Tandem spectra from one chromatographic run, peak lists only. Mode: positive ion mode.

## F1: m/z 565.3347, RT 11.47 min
mz = 87.079 126.036 137.097 139.045 148.956 149.131 214.881 235.057 245.159 251.084 260.087 273.080 274.911 278.979 282.280 299.035 310.315 331.302 343.185 384.014 391.256 460.287 468.129 470.963 563.132 563.343 563.668 565.339
intensity = 0.134 0.108 0.186 0.140 0.105 0.122 0.125 0.108 0.113 0.169 0.099 0.116 0.166 0.119 0.108 0.140 0.151 0.125 0.125 0.122 0.108 0.099 0.134 0.122 0.137 0.116 0.163 1.000

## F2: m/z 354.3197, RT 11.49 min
mz = 75.027 77.007 83.086 85.101 93.038 95.018 97.103 99.064 101.043 111.119 113.080 117.076 129.074 131.091 237.115 313.292 314.297 331.303 332.013 332.307 333.308 349.311 352.297 354.322
intensity = 0.062 0.192 0.043 0.080 0.062 0.100 0.055 0.080 0.077 0.046 0.178 0.111 0.053 0.122 0.063 0.228 0.115 1.000 0.056 0.354 0.047 0.046 0.043 0.474

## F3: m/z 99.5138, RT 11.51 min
mz = 79.002 80.943 81.072 88.005 89.002 90.936 93.056 96.010 97.011 98.008
intensity = 0.471 0.094 0.115 1.000 0.140 0.128 0.094 0.103 0.650 0.593

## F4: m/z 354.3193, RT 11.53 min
mz = 75.028 95.017 99.063 113.080 117.075 131.091 147.087 295.282 313.292 314.298 331.304 332.308 333.304 349.313 350.317 354.322
intensity = 0.126 0.191 0.154 0.056 0.050 0.080 0.085 0.104 0.367 0.098 1.000 0.251 0.046 0.085 0.045 0.478

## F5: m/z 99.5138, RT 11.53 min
mz = 79.000 79.999 80.946 82.062 88.006 89.005 93.005 97.010 98.009
intensity = 0.310 0.142 0.175 0.142 0.825 0.310 0.157 1.000 0.269

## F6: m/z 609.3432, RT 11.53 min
mz = 95.087 134.090 162.106 183.139 193.087 211.140 214.169 221.972 223.142 250.987 253.110 257.077 282.170 283.281 298.348 359.165 373.093 373.177 393.309 433.004 444.896 447.204 564.484 574.293 606.419 607.315 607.371 609.344
intensity = 0.023 0.019 0.030 0.020 0.022 0.019 0.019 0.018 0.022 0.018 0.018 0.019 0.018 0.022 0.019 0.021 0.035 0.021 0.019 0.021 0.019 0.019 0.020 0.019 0.032 0.078 0.025 1.000

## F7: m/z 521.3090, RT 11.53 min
mz = 111.081 118.084 125.064 129.109 162.065 162.999 164.070 167.018 229.073 247.059 249.114 267.004 297.143 336.141 340.181 347.145 351.230 375.108 376.269 397.021 481.080 504.789 507.412 508.408 509.399 518.381 519.350 521.313
intensity = 0.118 0.082 0.082 0.094 0.082 0.086 0.096 0.078 0.084 0.092 0.102 0.100 0.112 0.086 0.082 0.086 0.096 0.090 0.084 0.114 0.084 0.086 0.435 0.184 0.133 0.102 0.112 1.000

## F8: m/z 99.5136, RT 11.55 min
mz = 75.938 79.001 79.017 79.997 82.071 84.993 88.006 89.003 97.012 98.007
intensity = 0.083 0.175 0.046 0.112 0.129 0.083 0.958 0.433 1.000 0.363

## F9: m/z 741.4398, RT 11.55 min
mz = 95.086 97.064 111.010 177.116 179.072 187.997 205.120 209.004 214.008 239.083 329.318 361.225 367.169 374.297 386.228 393.186 402.212 491.493 508.766 570.302 623.141 674.060 690.265 691.500 730.409 739.381 739.570 741.441
intensity = 0.121 0.101 0.096 0.098 0.129 0.129 0.096 0.132 0.124 0.101 0.141 0.107 0.096 0.101 0.115 0.098 0.098 0.107 0.138 0.112 0.101 0.126 0.096 0.129 0.188 0.107 0.337 1.000

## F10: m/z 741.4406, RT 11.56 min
mz = 75.039 87.048 123.051 124.084 133.087 166.092 170.054 203.147 206.773 218.080 239.096 259.247 293.144 299.060 314.160 359.056 369.092 398.762 428.217 519.167 576.187 632.583 634.460 665.888 685.552 686.548 739.541 741.438
intensity = 0.107 0.096 0.080 0.114 0.116 0.154 0.125 0.116 0.098 0.116 0.112 0.080 0.089 0.112 0.125 0.080 0.103 0.083 0.107 0.103 0.089 0.083 0.089 0.089 0.080 0.096 0.158 1.000

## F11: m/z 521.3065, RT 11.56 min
mz = 126.056 132.102 145.115 155.023 159.974 169.030 187.037 189.081 189.935 197.019 232.819 233.995 239.072 277.187 325.189 348.814 387.361 390.961 407.798 455.417 494.272 507.414 508.425 509.393 519.268 519.331 519.401 521.311
intensity = 0.058 0.059 0.063 0.066 0.071 0.061 0.087 0.079 0.066 0.058 0.069 0.063 0.084 0.066 0.059 0.081 0.084 0.059 0.081 0.064 0.064 0.338 0.101 0.086 0.071 0.079 0.096 1.000

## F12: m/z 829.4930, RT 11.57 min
mz = 83.087 120.959 134.037 216.868 229.139 237.008 252.104 293.151 319.226 356.744 369.127 383.892 385.180 419.176 431.198 441.222 463.185 473.238 480.219 498.220 585.260 642.971 745.480 783.478 803.053 817.735 827.033 829.488
intensity = 0.180 0.139 0.184 0.184 0.124 0.124 0.139 0.158 0.233 0.143 0.135 0.135 0.124 0.128 0.180 0.132 0.180 0.139 0.158 0.128 0.150 0.143 0.128 0.184 0.150 0.173 0.195 1.000

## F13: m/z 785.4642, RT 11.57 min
mz = 109.063 123.043 123.081 146.057 155.036 177.113 183.073 184.063 214.090 240.101 276.868 287.210 301.943 305.156 305.207 320.259 413.176 453.232 469.121 477.394 503.308 555.270 587.999 738.465 783.141 783.435 783.532 785.465
intensity = 0.090 0.161 0.093 0.133 0.090 0.101 0.098 0.083 0.111 0.101 0.090 0.093 0.093 0.093 0.088 0.085 0.136 0.128 0.101 0.085 0.085 0.095 0.103 0.106 0.085 0.111 0.108 1.000

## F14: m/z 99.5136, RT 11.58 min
mz = 78.999 80.944 82.064 88.006 91.013 92.952 93.003 97.011 98.006
intensity = 0.117 0.041 0.189 0.627 0.088 0.083 0.106 1.000 0.521

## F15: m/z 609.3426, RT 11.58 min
mz = 97.067 115.081 131.069 133.086 179.070 192.065 194.147 199.125 207.032 242.120 252.960 279.944 282.140 305.213 309.035 350.942 351.080 355.076 376.349 406.427 465.331 489.526 496.080 572.012 572.668 585.706 607.327 609.341
intensity = 0.012 0.015 0.013 0.018 0.014 0.013 0.014 0.017 0.013 0.013 0.017 0.014 0.013 0.013 0.013 0.015 0.013 0.014 0.013 0.012 0.017 0.020 0.013 0.014 0.013 0.013 0.103 1.000

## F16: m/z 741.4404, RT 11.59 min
mz = 89.063 123.044 124.965 139.074 156.027 166.090 173.131 180.980 188.103 206.095 221.115 225.040 307.153 320.185 361.012 361.191 373.787 394.306 430.101 431.379 479.258 660.766 683.810 733.502 737.482 739.337 739.560 741.442
intensity = 0.091 0.100 0.096 0.102 0.091 0.185 0.083 0.122 0.102 0.118 0.106 0.079 0.081 0.108 0.148 0.093 0.083 0.122 0.114 0.079 0.081 0.096 0.104 0.122 0.110 0.081 0.116 1.000

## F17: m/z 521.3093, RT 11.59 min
mz = 139.073 143.108 147.087 170.054 171.142 180.069 184.049 188.989 195.058 198.066 237.120 238.019 255.135 294.909 295.167 364.982 367.286 375.393 439.316 446.060 503.285 507.414 508.418 509.389 510.392 519.292 519.469 521.305
intensity = 0.138 0.098 0.108 0.101 0.156 0.098 0.167 0.106 0.114 0.098 0.122 0.106 0.228 0.111 0.135 0.106 0.153 0.095 0.193 0.124 0.124 0.701 0.116 0.146 0.114 0.177 0.108 1.000

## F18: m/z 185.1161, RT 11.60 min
mz = 99.969 114.957 115.964 116.972 117.978 122.914 124.908 126.969 132.945 135.987 136.980 143.960 145.963 153.955 157.978 161.950 161.970 163.120 178.992 179.984 185.115
intensity = 0.054 0.100 0.119 0.067 0.062 0.041 0.048 0.045 0.051 0.041 0.055 0.029 0.051 0.042 0.041 0.046 0.215 0.048 0.022 0.087 1.000

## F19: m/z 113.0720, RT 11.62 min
mz = 75.948 79.998 80.995 83.061 85.996 88.004 89.004 89.953 90.000 91.002 92.008 93.955 97.984 98.009 99.003 102.010 102.955 103.015 103.957 107.012 108.012 110.016 111.021 113.069
intensity = 0.054 0.338 0.051 0.077 0.049 0.077 0.751 0.040 0.361 0.228 0.060 0.047 0.070 1.000 0.102 0.205 0.053 0.068 0.088 0.282 0.147 0.126 0.086 0.226

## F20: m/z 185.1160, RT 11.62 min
mz = 99.971 114.958 115.964 116.972 117.970 118.974 119.980 125.054 125.965 126.965 131.037 132.968 134.964 137.968 139.989 143.961 145.951 146.986 155.978 157.979 158.988 161.973 162.968 179.984 180.972 185.116
intensity = 0.049 0.130 0.053 0.066 0.060 0.057 0.060 0.053 0.066 0.035 0.038 0.253 0.064 0.049 0.090 0.066 0.057 0.077 0.044 0.051 0.064 0.152 0.057 0.090 0.026 1.000

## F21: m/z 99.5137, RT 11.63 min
mz = 79.002 81.069 88.005 89.004 90.003 97.010 98.009
intensity = 0.118 0.043 0.337 0.222 0.082 1.000 0.394

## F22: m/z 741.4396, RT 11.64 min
mz = 113.062 115.053 139.073 173.011 179.982 181.088 187.050 202.016 205.083 215.893 218.026 224.117 245.128 254.149 265.016 271.150 281.133 309.133 428.189 461.181 513.234 517.130 529.200 541.223 699.567 738.350 739.475 741.444
intensity = 0.091 0.137 0.078 0.084 0.082 0.084 0.132 0.100 0.114 0.073 0.087 0.123 0.082 0.094 0.082 0.082 0.082 0.075 0.094 0.082 0.087 0.084 0.075 0.075 0.103 0.084 0.128 1.000

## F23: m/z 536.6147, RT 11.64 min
mz = 80.024 83.031 99.117 126.065 133.020 151.866 153.096 164.082 185.151 198.869 209.018 216.973 229.004 235.097 283.280 285.037 297.083 299.119 307.176 314.859 336.969 355.070 420.232 459.075 461.098 473.443 533.502 536.611
intensity = 0.063 0.055 0.046 0.055 0.064 0.049 0.046 0.049 0.049 0.057 0.046 0.048 0.056 0.052 0.048 0.067 0.049 0.050 0.074 0.050 0.050 0.129 0.048 0.069 0.064 0.048 0.048 1.000

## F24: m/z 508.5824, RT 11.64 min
mz = 90.064 97.102 124.012 125.138 197.020 197.976 207.948 217.958 222.934 230.970 235.097 237.110 256.297 264.127 267.127 278.068 283.271 302.096 307.111 320.121 333.282 341.727 365.205 440.393 494.829 505.233 506.337 508.586
intensity = 0.083 0.151 0.112 0.085 0.108 0.110 0.079 0.083 0.085 0.108 0.081 0.112 0.135 0.085 0.115 0.117 0.085 0.083 0.081 0.081 0.081 0.094 0.094 0.121 0.083 0.085 0.112 1.000

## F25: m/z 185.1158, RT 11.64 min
mz = 101.958 114.954 115.968 116.951 117.981 126.969 127.975 128.960 132.967 138.964 139.978 141.000 143.919 143.959 144.064 144.924 155.973 159.094 161.933 161.973 163.940 163.960 171.980 181.978 185.115
intensity = 0.104 0.104 0.344 0.100 0.341 0.133 0.089 0.115 0.115 0.104 0.056 0.122 0.074 0.241 0.096 0.122 0.141 0.104 0.252 0.374 0.141 0.130 0.115 0.167 1.000

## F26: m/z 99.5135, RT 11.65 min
mz = 79.998 80.938 83.085 88.005 89.007 97.011 98.009
intensity = 0.166 0.061 0.092 0.560 0.140 1.000 0.317

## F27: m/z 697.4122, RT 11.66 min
mz = 109.100 117.094 129.094 179.005 184.073 193.001 203.063 221.084 223.096 244.164 287.130 292.678 306.913 311.294 317.217 327.139 329.158 338.287 355.069 436.232 520.040 572.611 657.803 675.591 678.112 694.627 695.553 697.412
intensity = 0.076 0.097 0.077 0.149 0.112 0.081 0.086 0.076 0.084 0.102 0.072 0.072 0.079 0.091 0.074 0.095 0.081 0.069 0.107 0.077 0.070 0.081 0.072 0.112 0.070 0.093 0.072 1.000

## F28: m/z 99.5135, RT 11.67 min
mz = 79.000 88.006 89.003 93.057 97.010 98.008
intensity = 0.067 0.665 0.480 0.152 1.000 0.210

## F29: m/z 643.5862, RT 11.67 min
mz = 121.013 123.011 137.011 153.006 155.024 171.014 173.011 180.007 181.083 205.086 225.954 228.059 275.152 287.103 294.059 339.229 392.330 393.294 399.090 507.427 577.707 631.155 632.621 634.918 640.570 641.320 641.507 643.590
intensity = 0.456 0.307 0.511 0.424 0.201 0.395 0.126 0.149 0.207 0.201 0.126 0.126 0.117 0.120 0.126 0.459 0.133 0.184 0.136 0.120 0.126 0.129 0.136 0.214 0.152 0.372 0.133 1.000

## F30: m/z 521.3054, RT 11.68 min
mz = 89.064 121.011 129.089 177.114 179.103 184.136 196.080 198.051 207.064 217.996 235.131 240.106 242.891 261.140 268.313 271.134 283.129 296.336 347.229 439.321 449.341 487.201 493.013 507.422 517.113 518.305 519.360 521.309
intensity = 0.081 0.065 0.078 0.076 0.071 0.065 0.078 0.068 0.081 0.071 0.071 0.063 0.063 0.070 0.070 0.139 0.061 0.061 0.063 0.115 0.075 0.085 0.063 0.136 0.070 0.075 0.068 1.000

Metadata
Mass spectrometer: maXis 4G
Run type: blank
Study: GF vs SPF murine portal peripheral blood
